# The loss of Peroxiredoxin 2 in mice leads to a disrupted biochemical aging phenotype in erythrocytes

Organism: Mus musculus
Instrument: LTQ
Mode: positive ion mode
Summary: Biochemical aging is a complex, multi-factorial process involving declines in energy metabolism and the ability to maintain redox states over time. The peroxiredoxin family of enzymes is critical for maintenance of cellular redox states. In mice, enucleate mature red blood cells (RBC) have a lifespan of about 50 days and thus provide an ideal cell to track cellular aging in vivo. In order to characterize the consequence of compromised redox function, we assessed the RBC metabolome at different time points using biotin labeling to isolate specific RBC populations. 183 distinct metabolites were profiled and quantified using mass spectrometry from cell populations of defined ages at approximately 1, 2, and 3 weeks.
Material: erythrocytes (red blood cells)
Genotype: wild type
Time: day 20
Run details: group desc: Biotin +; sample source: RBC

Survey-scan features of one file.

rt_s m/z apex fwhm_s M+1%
33 151.0 1.4e5 4 -
33 105.0 9.0e4 4 -
33 119.0 6.1e4 4 -
34 147.1 2.2e5 3 11
34 133.0 6.4e4 4 -
34 146.2 7.1e4 5 -
36 446.8 8.5e4 4 -
36 378.7 9.1e4 4 -
37 598.6 9.6e4 4 18
37 137.0 5.9e4 9 -
38 782.4 6.4e4 3 38
38 152.9 2.4e5 4 -
38 494.6 1.8e5 3 11
38 462.7 1.7e5 4 10
38 530.7 1.3e5 4 13
38 782.5 9.1e4 4 27
38 510.7 7.4e4 5 -
38 750.5 7.1e4 4 19
38 850.4 7.0e4 3 -
38 666.6 6.8e4 4 18
38 107.0 9.0e5 4 2
38 190.9 7.4e5 3 3
38 123.0 5.1e5 3 -
38 168.8 3.7e5 4 -
38 258.8 3.6e5 3 5
38 326.7 3.3e5 4 8
38 242.9 2.9e5 5 4
38 342.7 2.6e5 3 7
38 478.7 2.4e5 3 8
38 274.8 2.3e5 3 -
38 310.8 2.2e5 4 -
38 206.9 2.2e5 3 10
38 410.7 2.0e5 3 11
38 159.0 1.9e5 5 -
38 546.6 1.8e5 4 13
38 630.5 1.6e5 3 20
38 562.5 1.5e5 3 20
38 614.6 1.5e5 4 17
38 698.5 1.1e5 3 22
38 426.7 1.1e5 3 -
38 682.5 1.1e5 4 26
38 358.7 1.0e5 3 -
38 578.5 9.9e4 3 -
38 714.4 9.5e4 3 23
38 125.0 9.1e4 3 -
38 648.5 7.5e4 3 23
38 766.5 7.2e4 3 -
38 290.8 7.2e4 3 -
38 496.7 6.9e4 3 8
38 632.5 6.3e4 1 -
38 834.4 6.2e4 4 -
38 818.4 6.0e4 3 21
38 866.4 6.0e4 2 35
39 189.2 1.2e6 2 13
39 175.0 5.9e5 4 8
39 227.0 2.1e5 5 -
39 236.1 1.2e5 1 -
39 294.8 8.1e4 5 12
39 104.1 9.0e5 1 7
39 198.1 7.1e4 2 -
40 134.1 1.1e5 2 -
40 185.1 9.5e4 2 -
40 121.1 9.2e4 1 -
40 133.1 7.1e4 3 -
40 147.1 1.7e6 2 10
40 216.1 5.9e4 2 -
40 210.1 3.0e5 2 -
40 226.1 2.7e5 2 -
40 99.2 7.8e4 4 -
40 117.0 7.3e4 4 -
40 277.1 7.0e4 2 -
40 131.1 6.5e4 5 -
40 383.7 6.1e4 2 -
41 285.9 1.0e6 3 8
41 258.1 8.6e5 2 -
41 120.1 1.1e5 2 -
41 397.0 8.4e4 3 16
41 261.0 6.9e4 4 -
41 205.1 7.9e5 3 9
41 285.1 2.0e5 4 -
41 204.2 1.2e5 3 -
41 162.2 9.6e4 2 -
41 201.3 9.3e4 3 -
41 374.0 8.3e4 2 -
41 472.7 6.5e4 3 22
41 187.1 6.4e4 5 -
41 170.1 5.8e5 3 16
41 357.0 3.9e5 2 20
41 202.0 2.3e5 2 15
41 152.1 1.7e5 3 -
41 339.1 1.7e5 2 20
41 374.8 1.4e5 2 19
41 356.2 1.3e5 3 -
41 187.9 1.1e5 2 -
41 338.3 7.9e4 2 -
41 220.0 7.3e4 2 -
42 118.1 6.4e5 2 10
42 176.1 2.0e5 2 11
42 279.0 6.1e4 8 -
43 146.1 5.6e4 2 -
44 132.1 4.9e5 2 -
44 138.1 6.1e4 2 -
46 116.1 3.2e5 3 -
46 162.1 5.9e4 2 -
47 230.1 4.4e5 3 12
47 457.1 2.0e5 3 27
48 459.1 6.9e4 3 22
50 335.0 6.9e4 2 -
54 306.1 1.8e5 2 15
54 160.1 5.2e5 2 10
56 276.1 1.1e5 2 15
60 219.1 8.8e4 2 13
61 118.1 1.9e5 2 -
63 204.1 7.5e5 2 -
65 170.0 1.0e7 2 9
65 338.8 3.3e5 2 19
65 338.1 8.8e4 2 -
66 348.1 9.1e5 2 13
66 694.7 5.7e4 2 25
68 153.0 3.3e7 2 6
68 304.7 7.7e5 1 -
68 304.0 1.8e5 2 -
68 338.0 3.0e5 2 15
68 150.1 4.5e5 2 -
70 308.1 1.2e7 1 12
70 614.8 9.4e5 1 21
70 123.1 2.4e5 1 -
70 443.6 7.5e4 1 -
71 137.1 5.0e5 2 10
74 664.0 1.6e6 2 25
74 332.7 9.7e4 1 7
74 349.0 7.5e4 3 -
75 383.1 1.1e5 2 20
76 262.1 1.6e5 1 13
76 202.1 1.1e5 2 -
78 124.1 9.4e5 2 5
78 290.1 7.5e5 2 14
78 360.1 2.0e5 3 18
78 129.1 5.7e4 3 -
78 107.1 3.9e5 3 5
78 138.9 2.2e5 3 8
79 130.1 7.9e4 2 -
79 147.0 5.7e4 3 -
81 307.2 1.7e7 2 12
81 186.1 9.1e6 2 10
81 613.2 6.0e6 2 30
81 185.2 3.1e5 3 -
81 920.6 1.3e5 1 -
81 370.9 1.2e5 2 13
86 166.1 5.8e4 9 -
87 132.1 7.8e4 2 -
90 138.2 7.4e4 2 -
90 135.1 3.4e7 2 7
90 268.9 1.0e6 2 17
90 268.2 1.8e5 2 -
91 528.8 5.7e4 2 21
91 132.2 2.9e5 2 -
91 133.2 6.2e4 2 -
93 126.1 8.9e4 2 -
97 169.1 1.2e5 16 -
99 182.1 6.5e4 2 -
100 168.1 9.7e4 13 -
100 100.1 8.4e4 2 -
111 347.0 7.5e5 1 20
112 174.1 2.2e7 2 9
112 346.4 3.0e5 2 -
112 173.1 8.2e5 2 -
112 195.9 1.3e5 65 -
112 172.3 1.2e5 2 -
112 330.2 6.6e4 2 21
112 247.1 1.7e5 2 14
113 166.1 1.3e5 2 -
114 100.1 1.5e5 2 11
116 195.1 7.3e4 33 -
119 212.0 1.2e5 9 -
119 226.1 8.9e4 2 20
123 220.1 1.1e5 2 14
133 210.1 1.7e7 2 13
133 419.0 1.2e6 2 25
133 418.2 1.9e5 2 -
134 208.2 6.6e4 2 -
135 298.1 6.9e4 2 22
136 316.2 7.9e4 2 25
136 270.0 1.1e5 2 16
137 130.2 8.2e5 8 12
139 240.1 7.2e4 5 -
144 445.1 6.0e4 2 29
147 445.1 6.7e4 2 17
149 114.1 5.4e5 2 9
149 300.1 6.4e4 2 -
150 206.1 6.0e4 2 -
150 314.1 1.0e5 2 24
155 197.0 2.5e5 2 -
155 198.1 1.0e5 3 -
156 169.1 1.2e6 2 -
156 170.1 2.8e5 2 19
156 191.1 1.8e5 2 -
156 168.1 2.0e5 2 -
157 201.3 6.9e5 2 -
157 390.9 4.1e5 2 18
